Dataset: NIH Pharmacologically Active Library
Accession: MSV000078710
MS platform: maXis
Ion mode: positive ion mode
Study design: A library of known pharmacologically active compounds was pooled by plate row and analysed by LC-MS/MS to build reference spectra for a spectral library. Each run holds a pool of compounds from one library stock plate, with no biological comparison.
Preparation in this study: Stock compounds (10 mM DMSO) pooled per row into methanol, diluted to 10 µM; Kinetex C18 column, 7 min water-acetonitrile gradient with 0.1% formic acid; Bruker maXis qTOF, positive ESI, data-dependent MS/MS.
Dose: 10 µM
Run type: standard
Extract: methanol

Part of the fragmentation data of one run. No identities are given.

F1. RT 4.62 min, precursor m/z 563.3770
563.372	999
560.973	33
552.861	34
537.663	32
481.796	42
473.162	34
463.043	30
458.825	28
408.993	28
396.016	40
392.084	34
391.805	40
374.869	41
372.668	28
361.083	28
358.817	27
350.861	31
316.198	45
301.999	27
301.218	34
285.100	30
270.305	44
267.110	31
220.928	48
215.872	30
156.028	35
139.067	29
84.018	33

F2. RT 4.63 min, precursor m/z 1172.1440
1058.025	132
1012.982	95
960.992	150
945.010	86
929.174	141
927.816	98
883.855	135
867.199	101
840.874	107
826.392	172
805.312	120
690.703	101
596.804	138
572.806	92
521.886	110
491.733	116
438.914	144
253.968	86
253.127	224
252.154	135
252.124	248
251.999	92
251.122	999
250.177	260
196.891	141
168.172	138
163.029	132
90.039	110

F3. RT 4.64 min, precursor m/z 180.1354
177.033	285
152.073	466
140.036	380
137.048	371
120.041	999
114.951	913
113.959	304
107.084	295
105.073	457
98.980	323

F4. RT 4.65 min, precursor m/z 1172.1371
1112.471	81
984.738	108
943.992	151
943.951	78
913.215	88
896.647	98
892.825	131
766.584	91
706.952	83
682.162	124
633.159	96
602.771	129
539.174	81
511.004	103
505.189	91
413.231	98
302.065	86
269.141	81
253.081	103
252.127	116
251.176	96
251.122	999
238.977	98
173.036	126
161.017	103
151.945	81
119.945	119
76.031	101

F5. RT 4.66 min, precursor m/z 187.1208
187.120	362
159.083	285
158.083	549
152.073	230
148.016	362
144.066	417
143.072	999
128.045	318
127.898	296
121.987	538
119.053	637
118.972	461
116.070	538
116.047	384
110.977	494
103.956	373

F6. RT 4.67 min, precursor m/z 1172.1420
943.990	262
943.938	140
897.035	176
886.893	140
834.658	136
782.003	140
773.721	176
735.721	131
726.845	131
723.795	203
701.901	140
695.955	122
648.060	158
624.942	118
618.931	118
596.654	167
543.894	145
502.964	127
270.148	176
267.143	154
255.124	145
252.123	280
251.172	199
251.122	999
250.177	244
227.029	208
132.887	118
107.965	149

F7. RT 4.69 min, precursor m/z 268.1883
259.107	210
254.143	330
236.139	450
229.130	330
225.024	529
198.109	210
197.128	509
197.107	719
197.008	420
196.093	430
187.090	270
185.108	969
183.096	400
181.073	390
170.087	310
167.967	649
160.094	300
154.065	340
143.069	999
132.083	460
130.064	390
123.036	330
120.089	390
117.056	390

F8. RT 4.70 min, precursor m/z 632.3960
483.514	99
480.469	77
476.315	99
470.702	128
437.868	72
420.285	75
380.874	75
356.897	68
284.156	70
281.929	86
272.889	74
251.177	266
251.117	77
250.176	999
250.132	79
249.833	106
248.134	101
247.129	79
222.253	81
219.826	75
205.090	61
159.948	63
159.928	61
158.963	74
149.127	77
139.920	84
118.846	75
83.938	88

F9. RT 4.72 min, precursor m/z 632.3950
573.302	526
548.425	365
513.098	376
511.454	419
492.586	644
427.818	387
407.152	516
405.776	494
402.978	376
377.073	473
373.684	494
359.044	451
349.238	462
337.210	365
325.159	623
310.845	365
299.132	408
291.773	398
290.815	483
275.166	376
252.967	354
251.179	365
251.128	569
250.178	999
245.124	784
166.183	473
166.154	526
123.118	559

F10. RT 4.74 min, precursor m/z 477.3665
475.325	249
475.291	164
431.205	141
427.185	141
414.199	178
389.233	131
333.859	178
300.107	206
276.049	216
269.896	136
269.004	61
268.870	183
266.155	150
260.082	183
258.029	211
255.023	61
251.179	192
250.174	999
247.943	66
219.122	141
209.933	131
153.068	108
128.065	314
107.967	183
107.084	183

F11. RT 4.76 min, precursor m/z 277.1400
243.143	337
234.954	521
230.095	586
230.041	543
229.133	348
217.079	402
215.130	565
199.921	402
198.929	999
170.054	521
162.968	434
160.984	489
150.919	391
149.025	467
148.899	434
147.066	413
144.081	532
141.053	358
136.909	348
119.070	326
108.062	402
105.061	467
102.133	119
98.976	369

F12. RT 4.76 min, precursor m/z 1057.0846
974.671	222
948.648	208
945.659	153
945.004	139
944.001	999
943.944	222
941.648	187
832.698	166
821.160	194
819.313	104
815.602	194
773.649	125
762.693	132
680.032	166
664.745	222
655.678	381
649.201	111
645.200	194
644.958	243
639.510	229
611.761	187
554.688	83
546.776	250
401.437	132
136.080	305
136.074	173
136.066	347
132.999	368

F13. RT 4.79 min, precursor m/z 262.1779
260.238	999
217.067	395
216.970	417
216.938	538
214.112	373
203.097	450
189.154	395
189.036	527
185.097	582
179.910	362
174.132	483
160.112	362
149.129	406
141.955	428
121.101	516
118.134	132
113.970	505
97.986	384

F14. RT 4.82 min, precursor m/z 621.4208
621.417	999
563.408	71
544.971	94
532.034	85
491.332	73
478.429	84
451.763	102
424.867	94
414.822	78
403.249	71
401.194	98
389.236	71
373.083	85
366.706	87
326.189	80
326.155	84
325.145	118
309.044	74
300.831	85
294.895	93
292.804	82
269.118	82
266.139	71
246.125	100
234.902	73
197.086	74
152.060	96
135.110	89

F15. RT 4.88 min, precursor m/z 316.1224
316.120	393
284.838	205
260.055	999
241.996	246
231.105	254
227.086	246
223.114	246
218.191	229
214.911	270
202.975	377
202.103	344
199.140	319
198.876	401
192.097	401
192.074	442
188.984	279
185.048	287
163.024	246
156.015	221
154.025	410
151.997	237
147.078	369
145.052	287
143.091	426
133.008	344
107.052	557
97.000	377
69.900	115

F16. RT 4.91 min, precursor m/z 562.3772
562.375	893
515.269	288
490.913	333
477.393	280
454.449	340
422.904	348
405.351	492
389.287	325
388.290	295
363.269	568
362.263	999
362.203	295
345.110	348
330.673	348
323.002	288
308.880	333
304.776	280
292.858	310
292.051	295
285.117	280
267.166	340
266.169	340
236.868	409
226.942	272
219.171	893
163.113	288
123.117	643
102.093	280

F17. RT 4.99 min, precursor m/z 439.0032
437.227	165
437.004	281
421.199	138
378.841	165
358.987	206
348.962	176
342.913	150
339.850	183
338.944	138
313.194	150
306.980	213
297.207	165
291.953	135
264.867	142
260.008	131
259.043	153
257.019	131
248.056	146
234.058	131
217.140	131
210.109	217
203.038	176
184.972	127
182.982	333
181.985	191
180.986	999
177.030	202
167.878	168

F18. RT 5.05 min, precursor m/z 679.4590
679.457	999
677.144	146
668.239	114
636.142	120
622.437	104
606.099	117
584.946	111
579.404	117
563.305	114
559.155	114
553.554	111
545.171	104
495.244	117
456.990	153
452.999	182
420.975	124
407.200	179
405.920	140
404.834	111
393.272	104
327.089	133
327.060	140
277.164	166
276.171	163
215.907	124
125.912	153
110.851	156
63.986	104

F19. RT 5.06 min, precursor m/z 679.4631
679.462	999
644.842	60
642.731	51
604.738	65
562.370	49
551.655	46
545.367	57
526.165	51
522.055	52
510.806	73
506.954	49
488.715	49
458.736	51
448.174	54
402.906	73
394.865	49
381.050	51
380.809	70
373.261	58
368.894	43
355.046	55
340.283	49
333.180	57
315.110	57
303.118	47
270.937	44
247.023	46
237.037	52

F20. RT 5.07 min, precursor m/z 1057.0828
943.988	999
908.278	367
890.021	336
844.897	500
819.804	296
800.660	296
760.799	316
752.919	408
750.611	285
739.078	336
738.126	306
716.228	479
668.775	387
522.037	449
492.268	377
424.253	306
381.131	377
369.854	377
367.111	347
350.981	316
339.935	489
283.128	306
257.109	377
253.845	428
234.113	336
224.941	520
156.944	459
136.068	856

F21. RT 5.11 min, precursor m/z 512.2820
497.777	233
339.083	288
309.034	251
298.100	245
284.158	435
282.187	227
276.197	251
275.120	257
266.184	570
214.902	270
212.923	282
211.094	276
203.909	233
196.076	349
193.102	264
181.105	245
180.100	619
176.139	343
170.090	325
170.072	288
162.125	570
155.067	227
137.056	999
125.062	374
122.040	496
120.080	343
117.069	502
63.958	325

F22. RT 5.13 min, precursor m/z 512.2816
475.014	60
284.159	135
267.199	75
266.193	60
250.167	57
214.091	60
213.090	175
193.939	62
181.102	95
180.101	632
176.142	167
171.070	60
163.130	109
162.126	897
160.109	126
156.200	67
150.118	70
149.120	83
137.058	999
131.085	64
122.036	503
121.075	63
117.068	329
106.845	59
105.028	70
103.083	85
70.895	62
56.060	63

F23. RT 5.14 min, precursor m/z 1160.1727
1118.854	119
1095.028	110
975.759	129
944.016	293
943.969	129
932.182	119
896.654	116
894.343	151
868.262	119
827.652	135
827.326	132
812.298	187
811.782	119
806.438	145
735.900	116
711.697	129
663.171	116
537.392	158
530.301	148
329.231	132
288.806	142
285.102	151
240.162	129
239.161	999
239.088	119
190.910	119
185.027	171
184.010	113

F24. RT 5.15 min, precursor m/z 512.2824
409.179	50
388.024	52
285.175	73
284.159	64
282.188	90
267.186	50
266.189	103
213.089	78
182.111	98
181.105	96
180.100	804
176.142	102
163.130	87
162.126	793
160.108	127
155.065	82
146.092	61
138.059	61
137.059	999
125.056	118
123.035	114
122.033	301
118.070	69
117.069	393
115.054	74
109.066	50
93.030	51
70.892	49

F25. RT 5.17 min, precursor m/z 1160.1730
1022.794	243
943.993	472
943.751	319
891.179	312
826.679	215
810.161	215
784.984	236
758.785	229
738.710	264
707.682	222
671.108	270
669.830	208
668.013	229
484.776	229
476.881	236
437.856	201
409.191	264
383.754	340
335.304	326
316.096	270
303.156	278
242.064	312
240.166	243
240.003	222
239.161	999
237.144	298
237.107	284
173.843	298

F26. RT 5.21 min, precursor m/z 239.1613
237.127	53
226.151	662
215.092	421
209.109	452
197.114	431
184.105	589
175.939	431
171.103	999
152.955	452
152.078	263
152.021	452
146.025	347
129.987	389
127.894	442

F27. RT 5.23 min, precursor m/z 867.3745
455.162	159
454.168	294
453.164	999
438.195	51
328.145	43

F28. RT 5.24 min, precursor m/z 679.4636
679.457	688
677.445	337
676.958	251
532.011	291
528.080	298
508.739	251
453.173	331
439.216	318
438.235	251
438.190	476
437.190	999
414.409	238
386.129	258
383.836	232
365.122	271
360.871	258
341.735	265
298.072	265
281.963	271
267.192	344
263.257	278
263.021	284
261.983	291
242.107	311
229.923	251
204.037	304
135.080	245
91.970	212

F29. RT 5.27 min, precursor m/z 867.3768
829.995	99
756.363	119
742.138	108
737.547	79
639.082	79
629.887	82
564.013	86
549.436	93
539.123	82
519.996	84
498.816	86
492.877	75
458.177	73
457.164	93
456.322	99
456.162	135
455.169	201
454.170	276
453.160	999
438.201	79
437.195	115
402.834	82
383.080	90
365.925	75
355.879	106
350.339	79
338.710	104
161.012	90

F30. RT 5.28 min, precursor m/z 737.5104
737.500	999
729.611	116
696.092	94
695.110	91
595.997	131
575.024	100
556.870	119
533.113	107
523.379	146
505.547	97
495.816	104
493.063	107
488.666	104
479.121	104
441.039	100
438.197	104
437.194	353
437.035	119
428.848	100
422.990	91
405.327	131
394.856	97
384.784	122
289.110	100
225.009	100
202.108	119
135.001	143
101.060	134
